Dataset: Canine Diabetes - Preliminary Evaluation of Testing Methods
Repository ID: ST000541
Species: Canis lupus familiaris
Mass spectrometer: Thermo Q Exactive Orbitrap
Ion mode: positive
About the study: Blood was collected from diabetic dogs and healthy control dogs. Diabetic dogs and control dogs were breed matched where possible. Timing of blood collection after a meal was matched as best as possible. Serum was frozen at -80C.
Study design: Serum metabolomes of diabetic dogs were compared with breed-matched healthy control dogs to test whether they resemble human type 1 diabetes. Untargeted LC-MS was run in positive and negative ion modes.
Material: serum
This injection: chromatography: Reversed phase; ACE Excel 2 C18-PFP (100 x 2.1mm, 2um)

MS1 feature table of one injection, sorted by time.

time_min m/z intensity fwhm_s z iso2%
16.15 140.082 4.0e5 1 - -
16.15 111.091 3.0e5 1 - -
16.15 122.071 2.9e5 1 - -
16.15 87.092 2.2e5 1 - -
16.16 81.520 2.6e5 4 - -
16.16 70.991 2.2e5 6 - -
16.18 113.070 2.5e5 2 - -
16.18 128.118 1.8e5 2 - -
16.19 126.103 2.2e5 2 - -
16.20 85.076 7.6e5 1 - -
16.21 103.050 3.2e5 138 - -
16.21 830.564 2.2e5 5 - -
16.21 651.497 2.0e5 6 1 -
16.21 282.250 3.6e5 4 - -
16.21 181.988 3.8e5 138 - -
16.21 167.012 2.7e5 10 - -
16.21 805.553 2.5e5 5 - -
16.22 721.574 5.1e5 5 1 18
16.22 341.159 3.6e5 4 1 -
16.22 467.315 3.2e5 23 1 -
16.22 719.557 3.0e5 4 1 -
16.22 376.192 2.7e5 4 1 -
16.22 90.977 7.2e5 3 - -
16.22 780.550 1.2e6 5 1 -
16.22 263.236 7.4e5 4 - -
16.22 804.549 5.3e5 4 - -
16.22 828.549 2.7e5 4 1 -
16.22 802.533 2.0e5 4 - -
16.23 140.068 8.8e5 5 - -
16.23 85.076 3.5e5 1 - -
16.26 91.008 3.7e5 3 - -
16.26 70.991 2.0e5 2 - -
16.26 85.076 7.9e5 1 - -
16.27 81.520 2.7e5 3 - -
16.27 109.022 3.6e5 9 - -
16.29 223.169 2.7e5 4 1 -
16.30 91.008 3.9e5 4 - -
16.30 92.503 3.4e5 6 - -
16.30 100.510 9.5e5 125 - -
16.30 89.008 4.4e5 5 - -
16.30 100.014 2.2e5 23 - -
16.30 70.991 2.1e5 5 - -
16.30 165.091 2.0e5 8 - -
16.31 89.507 6.7e5 4 - -
16.31 81.520 3.0e5 5 - -
16.31 85.076 4.5e5 1 - -
16.31 109.022 4.1e5 5 - -
16.33 85.076 8.9e5 1 - -
16.33 423.250 2.5e5 7 - -
16.33 81.045 2.4e5 12 - -
16.34 89.507 6.1e5 1 - -
16.34 91.008 4.1e5 1 - -
16.34 141.983 2.8e5 138 - -
16.37 89.008 4.5e5 3 - -
16.37 89.507 6.6e5 2 - -
16.37 70.991 2.1e5 2 - -
16.37 85.076 4.4e5 1 - -
16.37 81.520 2.8e5 2 - -
16.37 256.915 2.2e5 44 - -
16.39 113.070 2.0e5 1 - -
16.39 89.507 6.3e5 1 - -
16.40 89.008 4.1e5 1 - -
16.40 81.520 2.5e5 1 - -
16.41 70.991 2.1e5 1 - -
16.41 85.076 1.4e6 1 - -
16.41 118.028 3.2e5 136 - -
16.41 103.086 2.7e5 1 - -
16.41 113.070 2.1e5 1 - -
16.42 91.008 4.4e5 5 - -
16.42 109.022 4.0e5 7 - -
16.43 85.076 4.7e5 1 - -
16.44 89.008 4.3e5 2 - -
16.44 369.350 1.4e6 121 - -
16.44 90.504 5.5e5 47 - -
16.44 92.503 4.2e5 3 - -
16.44 70.991 2.0e5 1 - -
16.45 445.334 2.0e5 20 - -
16.45 85.076 3.7e5 1 - -
16.46 89.507 6.0e5 1 - -
16.46 91.008 4.2e5 2 - -
16.46 111.053 2.7e5 2 - -
16.47 85.076 3.9e5 1 - -
16.47 89.507 6.0e5 2 - -
16.49 114.016 1.1e6 139 - -
16.49 85.076 8.4e5 1 - -
16.49 113.070 2.3e5 1 - -
16.50 678.469 3.5e5 12 - -
16.50 81.520 3.0e5 4 - -
16.50 70.991 2.1e5 4 - -
16.50 89.008 4.2e5 6 - -
16.50 91.008 4.0e5 1 - -
16.50 92.503 3.2e5 3 - -
16.50 89.507 5.8e5 1 - -
16.51 81.520 3.1e5 1 - -
16.51 110.989 3.5e5 45 - -
16.51 70.991 2.1e5 4 - -
16.52 85.076 1.0e6 1 - -
16.52 113.070 2.4e5 1 - -
16.53 91.008 3.6e5 2 - -
16.54 113.518 4.3e5 98 - -
